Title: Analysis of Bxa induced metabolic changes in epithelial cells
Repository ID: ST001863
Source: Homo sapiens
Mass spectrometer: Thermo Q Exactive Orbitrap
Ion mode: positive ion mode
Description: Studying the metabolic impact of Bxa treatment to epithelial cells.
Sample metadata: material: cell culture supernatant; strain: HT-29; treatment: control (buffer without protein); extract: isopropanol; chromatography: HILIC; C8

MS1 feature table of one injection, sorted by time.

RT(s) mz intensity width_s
120 473.554 2.4e4 9
120 505.049 2.0e4 11
120 499.058 1.9e5 11
120 444.057 1.8e5 11
120 391.054 1.6e5 12
120 707.076 1.2e5 12
120 181.038 9.3e4 10
120 442.060 5.4e4 13
120 344.042 4.4e4 11
120 603.067 3.8e4 13
120 337.052 3.5e4 9
120 79.008 2.4e4 12
120 79.451 2.4e4 12
120 367.548 2.2e4 9
120 194.070 2.0e4 9
120 719.059 2.1e5 11
120 342.045 2.0e5 11
120 316.321 1.8e5 10
120 389.057 6.4e4 11
120 366.549 3.9e4 10
120 79.229 3.0e4 11
121 605.064 6.9e4 12
121 503.052 6.5e4 11
121 232.044 5.5e4 10
121 450.048 4.4e4 11
121 656.070 2.6e4 11
121 79.230 2.2e4 11
121 289.041 9.8e4 11
121 495.063 4.7e4 11
121 658.067 4.0e4 12
121 419.553 3.7e4 10
121 662.061 3.6e4 12
121 417.555 2.7e4 9
121 397.045 2.3e4 10
121 716.026 2.0e4 16
122 607.061 6.2e4 12
122 207.159 6.9e4 13
125 74.096 2.4e4 15
126 367.133 3.7e4 6
127 407.016 2.8e4 10
129 262.144 2.8e4 6
129 359.218 5.3e4 9
129 195.076 3.5e4 8
130 132.102 6.0e4 128
131 244.118 3.5e4 9
131 203.081 1.2e5 62
132 197.173 3.2e4 60
132 120.044 2.5e4 7
132 275.049 3.0e4 7
132 664.458 2.8e4 51
133 174.128 2.1e4 21
134 399.251 1.0e5 44
134 380.337 5.6e4 4
134 663.454 5.5e4 49
134 335.106 5.0e4 11
134 394.353 4.9e4 9
134 669.205 3.3e4 13
134 408.369 2.2e4 10
134 158.154 2.4e4 9
134 217.107 8.4e4 3
134 246.134 3.4e4 11
134 235.133 3.3e4 17
134 352.306 2.0e4 2
135 452.395 7.0e4 4
135 280.118 5.5e4 10
135 263.121 4.8e4 2
135 235.118 4.4e4 3
135 256.227 3.9e4 2
135 444.332 3.8e4 2
135 584.243 2.3e4 2
135 257.100 2.0e4 2
135 211.169 6.9e4 2
135 323.106 5.7e4 13
135 258.207 5.6e4 2
135 193.159 5.1e4 2
135 345.202 4.7e4 7
135 409.180 4.2e4 8
135 128.107 3.5e4 2
135 272.222 2.6e4 2
135 576.536 2.4e4 4
135 315.134 2.4e4 2
135 393.202 2.3e4 14
135 532.932 2.1e4 3
135 173.081 2.1e4 5
135 225.196 2.0e4 1
135 250.178 2.0e4 2
135 242.212 1.9e5 2
135 273.254 4.9e4 2
135 550.162 4.7e4 2
135 191.128 3.9e4 3
135 383.095 3.7e4 2
135 175.148 2.9e4 2
135 184.170 2.6e4 2
135 573.238 2.1e4 3
135 303.217 2.1e4 2
136 353.117 2.0e5 7
136 214.180 9.9e4 3
136 301.118 4.9e4 3
136 289.249 4.5e4 2
136 495.992 3.4e4 2
136 130.065 2.5e4 3
136 115.075 2.3e4 4
136 272.259 2.3e4 2
136 232.118 2.2e4 25
136 225.112 2.1e4 6
136 214.107 2.0e4 13
136 731.102 5.8e4 3
136 393.020 4.5e4 13
136 200.164 3.7e4 5
136 319.129 2.5e4 5
136 224.186 2.1e4 3
136 231.072 1.7e5 3
136 207.159 1.7e5 3
136 212.165 7.6e4 2
136 156.040 5.6e4 3
136 230.175 4.5e4 2
136 279.094 3.6e4 2
136 218.154 3.5e4 2
136 753.084 2.8e4 15
136 343.188 2.6e4 2
136 400.122 2.2e4 3
136 227.128 1.9e4 8
137 188.067 1.3e5 3
137 424.364 1.0e5 5
137 199.046 3.2e4 4
137 365.106 3.2e4 13
137 206.081 2.5e4 5
137 548.504 9.3e4 15
137 118.065 9.1e4 7
137 285.133 7.4e4 6
137 159.065 3.7e4 5
137 252.087 3.2e4 10
137 186.149 2.4e4 12
138 198.149 2.8e4 3
138 172.043 2.3e4 7
138 174.051 2.0e4 6
139 399.028 5.2e4 26
139 355.077 3.5e4 10
139 196.060 2.8e4 8
140 502.374 2.0e4 4
140 488.359 1.9e4 6
141 172.133 3.4e4 7
141 296.128 2.7e4 10
141 278.102 2.1e4 10
143 287.114 2.2e4 7
143 266.102 2.5e4 18
143 215.125 2.3e4 9
144 239.139 8.1e4 6
144 273.169 6.7e4 9
144 549.508 3.9e4 13
144 238.120 2.5e4 6
144 216.063 2.9e4 6
145 91.054 1.7e5 11
145 387.155 3.2e4 8
145 120.081 2.7e4 14
145 170.118 2.0e4 7
147 194.086 2.8e4 7
148 194.076 3.5e4 9
148 643.226 5.8e4 19
148 416.228 3.5e4 6
148 681.484 2.4e4 26
148 289.080 3.8e4 12
148 233.092 2.4e4 17
149 306.191 2.6e4 10
149 644.229 2.2e4 19
149 194.087 2.0e4 2
150 251.185 1.6e5 19
150 680.481 4.6e4 48
150 355.077 2.8e4 10
150 194.086 2.1e4 4
150 598.432 2.0e4 8
151 357.088 3.3e4 8
151 380.164 1.0e5 9
151 176.071 1.8e5 15
152 355.052 2.9e4 17
153 336.110 1.0e5 11
153 247.108 3.9e4 13
154 468.390 5.2e4 19
154 355.051 3.6e4 6
154 337.102 2.8e4 11
154 130.050 5.6e4 12
154 161.046 2.5e4 10
154 204.123 2.0e4 9
155 196.170 2.0e5 37
155 223.027 4.7e4 14
155 210.076 2.6e4 10
155 120.044 1.6e5 15
156 193.143 1.2e5 12
156 151.006 4.5e4 14
156 144.048 4.3e4 9
156 295.048 3.9e4 14
156 117.091 2.3e4 13
157 355.078 2.8e4 2
158 218.102 3.8e4 12
159 200.092 9.7e4 6
159 605.064 3.6e4 20
159 355.077 2.4e4 6
159 277.118 2.0e4 11
160 142.123 2.5e4 10
160 172.097 2.0e4 16
